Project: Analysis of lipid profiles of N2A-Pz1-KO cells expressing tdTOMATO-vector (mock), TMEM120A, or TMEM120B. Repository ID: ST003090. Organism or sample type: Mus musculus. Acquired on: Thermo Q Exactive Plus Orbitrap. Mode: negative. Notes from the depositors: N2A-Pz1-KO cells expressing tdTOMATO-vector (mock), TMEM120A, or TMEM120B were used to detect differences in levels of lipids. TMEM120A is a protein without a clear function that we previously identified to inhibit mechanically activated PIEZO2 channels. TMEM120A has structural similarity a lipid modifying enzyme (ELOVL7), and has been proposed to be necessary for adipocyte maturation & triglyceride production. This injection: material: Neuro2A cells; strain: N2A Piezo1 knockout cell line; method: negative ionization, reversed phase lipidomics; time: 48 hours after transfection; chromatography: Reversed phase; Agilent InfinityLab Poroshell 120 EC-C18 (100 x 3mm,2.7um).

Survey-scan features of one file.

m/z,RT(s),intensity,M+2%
367.0387,749,1.1e5,-
845.5380,749,9.4e4,-
497.3005,749,9.1e4,-
927.5414,749,7.7e4,-
1354.7851,749,6.8e4,-
562.3881,749,6.2e4,-
910.5684,750,1.9e5,-
1027.5559,750,9.7e4,-
1261.7422,750,9.7e4,-
804.4822,750,9.3e4,-
665.4227,750,9.2e4,-
1047.5430,751,2.5e5,-
387.0260,751,2.1e5,-
769.5049,751,2.0e5,-
471.2624,751,1.6e5,-
679.4935,751,1.6e5,-
581.3637,751,1.4e5,-
911.5275,751,1.0e5,-
1129.5462,751,9.0e4,-
775.5629,751,8.9e4,-
206.0071,751,8.3e4,-
510.9884,751,7.0e4,-
894.3061,751,6.9e4,-
467.0060,751,6.7e4,-
386.2768,751,6.6e4,-
271.2280,751,6.4e4,-
782.5002,752,5.2e5,-
815.5552,752,2.4e5,-
497.3401,752,2.3e5,-
381.3373,752,1.4e5,-
781.4856,752,1.1e5,-
523.3256,752,9.1e4,-
775.5268,752,8.4e4,-
798.5080,752,6.0e4,-
749.5275,752,5.7e5,-
829.5233,752,4.1e5,-
848.5701,752,2.3e5,-
904.5558,752,1.6e5,-
257.2397,752,1.5e5,-
941.4979,752,9.6e4,-
499.3372,752,9.5e4,-
389.2697,752,8.9e4,-
968.5157,752,8.4e4,-
252.0017,752,8.1e4,-
794.5287,752,6.5e4,-
361.2574,753,2.8e5,-
854.4996,753,1.2e5,-
233.0817,753,7.9e4,-
862.4862,753,6.4e4,-
1408.8367,754,2.3e5,47
507.4781,754,1.8e5,-
1225.7461,754,1.3e5,-
612.4122,754,1.1e5,-
621.4390,754,1.1e5,-
613.4058,754,6.5e4,-
776.5292,754,6.4e4,-
477.3220,754,6.3e4,-
664.4194,755,2.3e5,-
441.3201,755,1.6e5,-
778.5263,755,1.4e5,-
478.3183,755,9.9e4,-
773.5718,755,9.3e4,-
1367.7644,755,9.2e4,-
946.0162,755,9.1e4,-
1042.7692,755,8.9e4,-
840.5553,755,7.2e4,-
292.0249,755,6.3e4,-
982.5253,755,6.3e4,-
766.5442,755,6.1e4,-
1658.0757,755,6.0e4,-
1285.7652,756,5.0e5,39
739.5409,756,4.6e5,-
848.5405,756,2.7e5,-
798.5327,756,2.4e5,-
960.7684,756,2.0e5,-
708.4472,756,2.0e5,-
748.4783,756,1.8e5,-
739.5233,756,1.6e5,-
638.4276,756,1.6e5,-
733.5035,756,1.5e5,-
1451.0358,756,1.3e5,-
785.5360,756,1.1e5,-
461.3421,756,9.7e4,-
440.3236,756,9.5e4,-
880.5360,756,9.4e4,-
239.0598,756,8.8e4,-
697.4697,756,8.3e4,-
647.4558,756,6.5e4,-
655.4215,757,3.4e5,-
900.5225,757,1.9e5,-
453.4061,757,1.5e5,-
431.0479,757,1.1e5,-
720.4821,757,1.0e5,-
817.5426,757,8.9e4,-
498.3435,757,8.7e4,-
734.4258,757,8.1e4,-
837.2816,757,7.8e4,-
397.3130,757,5.8e4,-
1562.0339,757,5.7e4,-
821.5363,757,5.7e5,-
